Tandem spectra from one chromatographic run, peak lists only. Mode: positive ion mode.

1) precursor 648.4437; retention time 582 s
1. peak(81.0308, 4)
2. peak(117.0915, 8)
3. peak(215.1487, 3)
4. peak(247.8299, 4)
5. peak(305.8737, 4)
6. peak(337.1053, 91)
7. peak(338.1063, 11)
8. peak(646.4583, 5)
9. peak(646.7830, 3)
10. peak(648.4448, 100)

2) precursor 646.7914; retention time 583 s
1. peak(117.0909, 9)
2. peak(186.1245, 10)
3. peak(215.1458, 17)
4. peak(244.1649, 14)
5. peak(267.1753, 8)
6. peak(286.8553, 13)
7. peak(305.8727, 8)
8. peak(337.1039, 100)
9. peak(466.3041, 8)
10. peak(505.3456, 8)

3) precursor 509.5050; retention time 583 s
1. peak(142.9384, 73)
2. peak(225.2304, 16)
3. peak(226.2211, 13)
4. peak(254.2479, 89)
5. peak(255.2558, 19)
6. peak(271.2773, 18)
7. peak(282.2782, 100)
8. peak(283.2803, 22)
9. peak(299.3053, 30)
10. peak(509.5070, 95)

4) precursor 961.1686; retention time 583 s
1. peak(117.0898, 3)
2. peak(175.1299, 3)
3. peak(795.5416, 2)
4. peak(957.3178, 3)
5. peak(957.6700, 4)
6. peak(958.1891, 16)
7. peak(958.6899, 21)
8. peak(959.1944, 11)
9. peak(959.6565, 21)
10. peak(961.1666, 100)

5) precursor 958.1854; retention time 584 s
1. peak(99.0794, 21)
2. peak(117.0904, 24)
3. peak(175.1331, 11)
4. peak(337.1029, 11)
5. peak(505.3364, 13)
6. peak(563.3736, 15)
7. peak(679.4588, 18)
8. peak(955.6432, 16)
9. peak(955.7121, 15)
10. peak(958.1939, 100)

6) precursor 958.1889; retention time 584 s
1. peak(117.0875, 15)
2. peak(175.1347, 15)
3. peak(563.3792, 16)
4. peak(621.4211, 20)
5. peak(737.5145, 26)
6. peak(795.5392, 21)
7. peak(911.6190, 15)
8. peak(949.6912, 14)
9. peak(955.6990, 15)
10. peak(958.1863, 100)

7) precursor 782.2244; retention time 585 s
1. peak(87.0444, 69)
2. peak(175.1308, 35)
3. peak(371.2360, 38)
4. peak(467.3099, 38)
5. peak(496.3377, 34)
6. peak(612.4202, 34)
7. peak(779.5223, 60)
8. peak(780.2139, 26)
9. peak(780.5625, 39)
10. peak(782.2159, 100)

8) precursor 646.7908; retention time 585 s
1. peak(81.0312, 17)
2. peak(117.0908, 31)
3. peak(186.1252, 26)
4. peak(215.1468, 16)
5. peak(233.1758, 15)
6. peak(267.1795, 23)
7. peak(337.1045, 100)
8. peak(447.2939, 16)
9. peak(505.3322, 16)
10. peak(646.7888, 16)

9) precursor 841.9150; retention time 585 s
1. peak(273.1811, 7)
2. peak(337.0996, 10)
3. peak(677.5180, 7)
4. peak(783.5519, 8)
5. peak(783.8774, 7)
6. peak(784.2093, 7)
7. peak(839.5727, 6)
8. peak(839.9315, 13)
9. peak(840.2679, 19)
10. peak(841.9152, 100)

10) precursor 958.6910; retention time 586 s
1. peak(117.0902, 17)
2. peak(175.1342, 16)
3. peak(233.1728, 12)
4. peak(505.3348, 14)
5. peak(563.3781, 12)
6. peak(621.4202, 16)
7. peak(679.4600, 16)
8. peak(795.5421, 16)
9. peak(957.1805, 13)
10. peak(958.6946, 100)

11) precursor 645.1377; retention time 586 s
1. peak(99.0821, 49)
2. peak(117.0907, 100)
3. peak(186.1236, 85)
4. peak(228.8190, 63)
5. peak(267.1769, 55)
6. peak(409.2684, 46)
7. peak(447.2900, 49)
8. peak(496.3316, 50)
9. peak(563.3754, 63)
10. peak(621.4184, 54)

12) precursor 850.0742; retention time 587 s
1. peak(117.0923, 8)
2. peak(157.1226, 10)
3. peak(177.1182, 9)
4. peak(337.1029, 13)
5. peak(678.5189, 8)
6. peak(846.5779, 13)
7. peak(847.1055, 41)
8. peak(847.5808, 22)
9. peak(848.1006, 17)
10. peak(850.0724, 100)

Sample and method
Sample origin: Homo sapiens
Mass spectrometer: maXis
Run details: material: feces
Dataset: Danone fermentation study
